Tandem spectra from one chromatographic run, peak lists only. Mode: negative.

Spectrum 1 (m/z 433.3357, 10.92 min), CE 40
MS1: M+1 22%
- 59.0126,100
- 204.1915,13
- 301.7904,23

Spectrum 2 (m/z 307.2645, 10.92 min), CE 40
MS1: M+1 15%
- 95.1010,11
- 142.1633,10
- 301.7637,20
- 301.8046,36
- 303.0202,12
- 307.2636,100

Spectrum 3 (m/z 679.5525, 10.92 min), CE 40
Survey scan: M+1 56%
- 55.7372,18
- 59.0126,100
- 61.0967,18
- 73.2747,17
- 121.4844,19
- 130.1012,16
- 134.4436,16
- 188.0974,17

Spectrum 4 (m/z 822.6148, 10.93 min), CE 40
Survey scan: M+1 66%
- 61.9870,100
- 121.0803,8
- 195.1605,7
- 301.7790,17
- 526.0547,8

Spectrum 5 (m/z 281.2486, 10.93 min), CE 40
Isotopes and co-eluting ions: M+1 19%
- 70.3103,1
- 281.2484,100

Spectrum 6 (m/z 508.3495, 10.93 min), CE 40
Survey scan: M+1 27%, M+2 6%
- 61.9870,100
- 301.7967,30
- 345.9969,17
- 475.1042,17

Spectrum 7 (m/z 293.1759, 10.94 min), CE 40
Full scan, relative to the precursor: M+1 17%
- 71.0127,11
- 71.0350,4
- 79.9563,9
- 96.9589,44
- 109.0640,6
- 109.0723,5
- 136.0885,19
- 177.0915,6
- 192.1153,18
- 193.1592,48
- 205.1236,8
- 215.7625,6
- 220.1472,58
- 221.1543,100
- 236.1051,82
- 249.1868,14
- 293.1777,51

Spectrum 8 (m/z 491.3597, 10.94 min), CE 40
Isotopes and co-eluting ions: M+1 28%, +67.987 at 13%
- 58.4136,43
- 61.9872,51
- 93.3875,48
- 104.1913,50
- 301.7806,100

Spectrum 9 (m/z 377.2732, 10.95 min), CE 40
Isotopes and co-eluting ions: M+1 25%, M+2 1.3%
- 61.9871,100
- 218.2202,52
- 221.9609,69
- 301.8075,78

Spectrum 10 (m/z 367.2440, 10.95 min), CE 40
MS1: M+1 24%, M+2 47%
- 60.9272,43
- 112.8982,57
- 256.1855,58
- 301.7871,100

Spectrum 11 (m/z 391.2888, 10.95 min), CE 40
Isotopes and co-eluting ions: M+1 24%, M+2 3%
- 59.0125,100

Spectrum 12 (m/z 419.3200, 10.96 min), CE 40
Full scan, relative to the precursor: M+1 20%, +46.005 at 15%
- 59.0128,100
- 74.0132,26
- 301.7963,52
- 399.0225,28

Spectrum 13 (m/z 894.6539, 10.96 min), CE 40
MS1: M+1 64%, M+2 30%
- 92.9261,41
- 301.7941,100
- 302.6700,41
- 697.8183,47

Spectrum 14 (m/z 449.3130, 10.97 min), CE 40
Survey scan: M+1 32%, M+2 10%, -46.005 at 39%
- 78.0262,56
- 113.9666,51
- 136.9750,49
- 301.7794,100
- 382.9445,50
- 410.8700,54

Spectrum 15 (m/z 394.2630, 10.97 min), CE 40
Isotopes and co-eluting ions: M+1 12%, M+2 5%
- 59.0127,25
- 61.9871,100
- 83.0026,10
- 84.0406,11
- 139.8189,12
- 192.8433,11
- 301.7769,24
- 312.1723,17

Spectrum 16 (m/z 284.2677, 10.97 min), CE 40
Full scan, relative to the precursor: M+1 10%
- 62.0747,4
- 218.2654,5
- 284.2678,100

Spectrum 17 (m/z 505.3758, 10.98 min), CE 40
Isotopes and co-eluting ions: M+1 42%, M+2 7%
- 59.0126,100
- 162.8729,3
- 301.8026,5
- 367.3119,4
- 445.3503,6
- 478.5842,4

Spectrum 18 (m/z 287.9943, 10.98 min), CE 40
- 57.0718,5
- 59.0126,100
- 60.9522,5
- 158.9375,7
- 186.8801,5
- 227.9731,9
- 269.2963,5

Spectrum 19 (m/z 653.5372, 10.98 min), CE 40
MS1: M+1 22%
- 59.0128,100
- 67.5925,25
- 83.1283,26
- 151.7928,27
- 301.8018,34
- 310.5010,27
- 320.2565,28

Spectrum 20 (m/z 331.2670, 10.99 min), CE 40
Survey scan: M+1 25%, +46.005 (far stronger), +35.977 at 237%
- 60.9738,7
- 95.0785,8
- 137.9597,10
- 189.1158,8
- 194.2127,7
- 259.1576,8
- 295.2462,10
- 301.7906,14
- 313.2578,21
- 322.7234,8
- 331.2674,100

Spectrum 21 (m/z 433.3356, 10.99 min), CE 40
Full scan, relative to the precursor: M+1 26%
- 59.0125,100
- 61.9873,15
- 137.8537,12
- 301.8064,36
- 354.7933,15

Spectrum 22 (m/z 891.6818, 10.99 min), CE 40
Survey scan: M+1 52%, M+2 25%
- 85.9147,48
- 301.7868,77
- 385.4653,52
- 443.0887,57
- 699.5618,98
- 740.0574,62
- 741.6130,100

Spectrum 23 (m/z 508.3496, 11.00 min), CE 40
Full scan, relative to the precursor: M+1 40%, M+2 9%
- 51.9481,15
- 61.9871,100
- 301.7928,30
- 358.6644,17

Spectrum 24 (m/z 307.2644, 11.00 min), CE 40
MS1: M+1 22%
- 102.0294,9
- 186.9346,9
- 301.7706,11
- 301.8035,11
- 307.2641,100

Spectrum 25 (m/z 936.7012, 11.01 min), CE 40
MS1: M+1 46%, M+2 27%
- 206.8389,72
- 289.7182,100
- 329.7704,75
- 753.9594,92

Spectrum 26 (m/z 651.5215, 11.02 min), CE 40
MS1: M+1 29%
- 59.0126,100
- 71.0168,27
- 301.7818,39
- 380.7827,32

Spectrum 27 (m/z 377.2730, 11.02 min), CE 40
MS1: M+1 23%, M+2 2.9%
- 53.9745,34
- 68.9074,30
- 86.0188,34
- 215.7655,49
- 301.8007,100

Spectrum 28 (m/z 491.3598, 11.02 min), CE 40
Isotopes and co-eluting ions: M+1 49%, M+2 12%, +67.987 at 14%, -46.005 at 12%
- 50.6758,48
- 107.4424,49
- 138.7760,58
- 210.3347,54
- 301.7961,100

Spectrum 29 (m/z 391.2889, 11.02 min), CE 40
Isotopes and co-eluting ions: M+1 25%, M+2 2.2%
- 59.0125,100

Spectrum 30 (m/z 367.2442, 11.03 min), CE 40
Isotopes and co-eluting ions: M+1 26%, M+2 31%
- 63.0592,76
- 215.1732,66
- 260.2215,70
- 264.1346,77
- 301.7871,100

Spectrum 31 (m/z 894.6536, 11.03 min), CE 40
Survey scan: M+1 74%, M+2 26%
- 64.0776,61
- 219.7874,70
- 301.7924,100
- 437.7414,50
- 498.8152,59
- 524.7388,52

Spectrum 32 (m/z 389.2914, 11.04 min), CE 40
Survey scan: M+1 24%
- 59.0125,100
- 197.8204,19
- 207.1552,19
- 244.1340,19
- 301.7785,33

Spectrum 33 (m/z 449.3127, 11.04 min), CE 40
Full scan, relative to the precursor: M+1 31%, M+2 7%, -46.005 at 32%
- 50.3029,47
- 51.4655,47
- 61.3636,49
- 135.9622,58
- 301.7913,100

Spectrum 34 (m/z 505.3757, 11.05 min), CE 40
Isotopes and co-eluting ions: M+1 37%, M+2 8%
- 59.0125,100
- 117.9529,3
- 128.0027,4
- 151.1985,3
- 189.2208,4
- 200.0917,4
- 228.7502,4
- 301.7758,7
- 301.8102,5
- 302.1117,4
- 352.3879,4
- 465.5544,4

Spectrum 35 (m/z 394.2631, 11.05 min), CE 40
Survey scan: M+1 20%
- 59.0127,25
- 61.9871,100
- 183.2246,14
- 301.7737,13
- 312.1718,20
- 358.0958,13

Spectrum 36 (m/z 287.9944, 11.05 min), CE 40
- 57.3647,5
- 59.0125,100
- 64.3670,5
- 73.1222,5
- 92.4372,5
- 134.5110,5
- 156.3536,5
- 168.6636,5
- 203.9730,6

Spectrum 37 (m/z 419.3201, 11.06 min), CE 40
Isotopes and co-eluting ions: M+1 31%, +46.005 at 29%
- 52.1879,27
- 56.1467,31
- 59.0127,100
- 60.4669,24
- 70.4181,29
- 71.7878,31
- 107.4542,32
- 112.7940,32
- 114.5930,28
- 301.8021,40

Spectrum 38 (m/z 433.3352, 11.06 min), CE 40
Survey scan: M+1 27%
- 59.0125,100
- 61.9870,16
- 71.9164,12
- 93.0233,13
- 148.8335,14
- 301.7902,51

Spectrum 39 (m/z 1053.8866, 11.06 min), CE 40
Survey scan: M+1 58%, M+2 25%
- 301.8028,12
- 734.6630,8
- 996.8165,9
- 1053.8884,100

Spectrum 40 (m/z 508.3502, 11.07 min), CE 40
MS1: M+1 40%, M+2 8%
- 61.9871,100
- 84.9754,17
- 86.0687,18
- 246.7250,17
- 301.6708,21
- 301.7954,25

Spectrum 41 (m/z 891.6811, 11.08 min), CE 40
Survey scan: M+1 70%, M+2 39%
- 133.1138,52
- 331.9339,50
- 699.5597,100
- 741.6171,59
- 751.6684,58
- 831.6527,64

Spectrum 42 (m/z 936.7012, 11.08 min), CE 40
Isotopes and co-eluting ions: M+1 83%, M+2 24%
- 72.9104,47
- 157.9602,49
- 261.8085,53
- 291.3022,46
- 301.7920,100
- 671.0516,57
- 777.4372,59
- 852.0590,50

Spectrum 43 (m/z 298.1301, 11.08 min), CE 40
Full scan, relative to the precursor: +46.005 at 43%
- 60.9740,34
- 61.9873,10
- 153.1468,11
- 166.0321,21
- 182.0268,10
- 183.0095,12
- 184.0427,100
- 221.2345,11
- 233.9486,10

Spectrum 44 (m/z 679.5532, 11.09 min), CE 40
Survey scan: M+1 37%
- 59.0126,100
- 239.0118,23
- 276.9891,21
- 279.9531,21
- 301.7897,45

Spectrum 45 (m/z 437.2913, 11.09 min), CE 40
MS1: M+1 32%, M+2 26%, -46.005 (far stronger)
- 59.0125,100
- 61.9873,76
- 70.9618,50
- 241.0839,52
- 301.7911,97
- 337.6535,56

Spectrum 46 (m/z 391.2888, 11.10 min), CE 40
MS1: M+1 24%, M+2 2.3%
- 59.0125,100

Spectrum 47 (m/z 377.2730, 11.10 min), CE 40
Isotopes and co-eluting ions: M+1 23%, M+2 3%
- 61.9873,58
- 226.7531,30
- 252.2664,34
- 269.3245,31
- 270.7441,29
- 301.7874,100

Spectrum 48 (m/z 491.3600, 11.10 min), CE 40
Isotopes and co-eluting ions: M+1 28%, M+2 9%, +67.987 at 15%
- 71.9911,62
- 89.0027,67
- 146.9632,56
- 301.8044,100
- 403.1926,67

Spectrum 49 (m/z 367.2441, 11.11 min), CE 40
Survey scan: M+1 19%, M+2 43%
- 55.9198,18
- 111.0537,17
- 179.9772,19
- 301.7838,100

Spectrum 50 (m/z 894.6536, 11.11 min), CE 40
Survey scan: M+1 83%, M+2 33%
- 99.0536,90
- 301.8016,100
- 472.3752,87
- 502.1335,93
- 596.7709,88
- 600.8787,92

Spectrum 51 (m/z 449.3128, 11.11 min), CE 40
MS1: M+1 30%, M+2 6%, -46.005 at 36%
- 86.4937,55
- 138.6317,58
- 240.2671,65
- 301.7961,100
- 383.4891,69

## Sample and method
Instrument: Thermo Q Exactive HF hybrid Orbitrap
Sample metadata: run type: blank
Dataset: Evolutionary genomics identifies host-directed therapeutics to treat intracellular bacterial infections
